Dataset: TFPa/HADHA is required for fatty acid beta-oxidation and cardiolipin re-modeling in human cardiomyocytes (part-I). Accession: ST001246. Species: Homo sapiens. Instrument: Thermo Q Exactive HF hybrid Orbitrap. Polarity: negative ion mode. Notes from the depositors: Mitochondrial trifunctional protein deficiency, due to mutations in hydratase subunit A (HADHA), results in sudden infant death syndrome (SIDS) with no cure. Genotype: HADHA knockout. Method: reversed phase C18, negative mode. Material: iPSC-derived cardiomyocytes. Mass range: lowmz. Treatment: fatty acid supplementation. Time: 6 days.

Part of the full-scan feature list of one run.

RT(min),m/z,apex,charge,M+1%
4.03,122.9683,2.3e5,-,-
4.03,592.4349,2.1e5,-,-
4.03,136.0505,1.5e5,-,-
4.03,208.3504,1.5e5,-,-
4.03,212.1003,1.3e5,-,-
4.03,212.1306,8.1e5,-,-
4.04,304.2445,1.4e5,-,-
4.04,369.1587,1.2e5,-,-
4.05,345.1375,1.4e5,-,-
4.06,821.5352,1.1e6,1,53
4.06,965.5383,7.7e5,1,53
4.06,983.4605,6.4e5,1,58
4.06,733.5515,6.3e5,1,36
4.06,897.4600,5.2e5,1,51
4.06,220.8837,3.4e5,-,-
4.06,782.4991,3.1e5,1,48
4.06,951.5227,2.4e5,1,54
4.06,220.8905,1.9e5,-,-
4.06,719.5349,1.9e5,-,-
4.06,359.1534,1.6e5,-,-
4.06,434.3383,1.5e5,-,-
4.06,221.1346,1.5e5,-,-
4.06,465.3254,1.5e5,-,-
4.06,325.3111,1.4e5,-,-
4.06,255.0726,1.3e5,-,-
4.06,121.0283,1.2e5,-,-
4.06,451.3106,1.2e5,-,-
4.06,759.5192,1.2e5,1,35
4.06,223.0278,7.4e5,-,-
4.06,313.0785,4.4e5,1,25
4.06,803.1974,3.7e5,1,80
4.06,241.0562,2.6e5,-,-
4.06,118.0035,2.1e5,-,-
4.06,345.3161,1.9e5,-,-
4.06,658.4002,1.4e5,-,-
4.06,149.0085,1.4e5,-,-
4.06,166.0396,1.4e5,-,-
4.06,915.5228,1.3e5,-,-
4.07,212.0195,7.9e5,1,8
4.07,240.0584,3.0e5,-,-
4.07,142.0400,1.9e5,-,-
4.07,211.2306,1.4e5,-,-
4.08,212.1341,5.9e5,-,-
4.08,212.0966,1.9e5,-,-
4.09,146.0236,1.5e5,-,-
4.09,909.5512,9.7e5,1,47
4.09,808.5144,8.8e5,1,55
4.09,508.3497,2.5e5,1,16
4.09,212.9259,1.7e5,-,-
4.09,481.3309,1.6e5,-,-
4.09,879.5382,1.3e5,1,29
4.10,941.5390,4.3e5,1,47
4.10,719.4878,4.2e5,1,40
4.10,780.4808,1.3e5,-,-
4.11,116.9273,8.1e5,-,-
4.11,917.4935,1.5e5,1,49
4.11,927.5232,1.3e5,-,-
4.12,769.5035,5.7e5,1,51
4.12,721.5036,3.8e5,1,46
4.12,114.9350,2.4e5,-,-
4.12,111.0187,1.2e5,-,-
4.12,847.5504,1.5e5,1,67
4.12,215.8996,1.4e5,-,-
4.12,212.0487,1.3e5,-,-
4.13,212.0156,7.5e5,-,-
4.14,759.5665,1.0e6,1,41
4.15,212.1311,8.8e5,1,11
4.15,745.5503,3.7e5,1,40
4.15,112.9844,2.3e5,-,-
4.15,212.0523,1.6e5,-,-
4.16,784.5145,6.1e5,1,44
4.16,736.5147,3.9e5,1,44
4.16,795.5191,2.5e5,1,51
4.17,507.3756,4.3e5,1,30
4.17,393.2844,2.5e5,1,34
4.17,112.9844,2.5e5,-,-
4.17,434.3384,1.7e5,-,-
4.17,166.0320,1.4e5,-,-
4.17,672.4161,1.4e5,1,40
4.17,445.3536,1.3e5,-,-
4.17,171.1381,1.2e5,-,-
4.18,913.3656,1.0e6,1,63
4.18,903.3367,8.1e5,1,55
4.18,501.3801,5.2e5,1,37
4.18,930.3526,3.9e5,1,52
4.18,331.2673,2.9e5,1,14
4.18,657.2031,1.7e5,1,25
4.18,199.1698,1.5e5,-,-
4.18,103.0431,1.3e5,-,-
4.19,202.9868,2.3e5,-,-
4.19,146.9649,1.0e6,-,-
4.19,367.2440,8.4e5,1,19
4.19,122.0347,2.3e5,-,-
4.19,119.9458,1.7e5,-,-
4.19,211.2298,1.4e5,-,-
4.20,127.0001,9.9e5,-,-
4.20,115.9195,8.7e5,-,-
4.20,394.2630,5.1e5,1,20
4.20,139.0059,4.1e5,-,-
4.20,829.5226,1.9e5,1,52
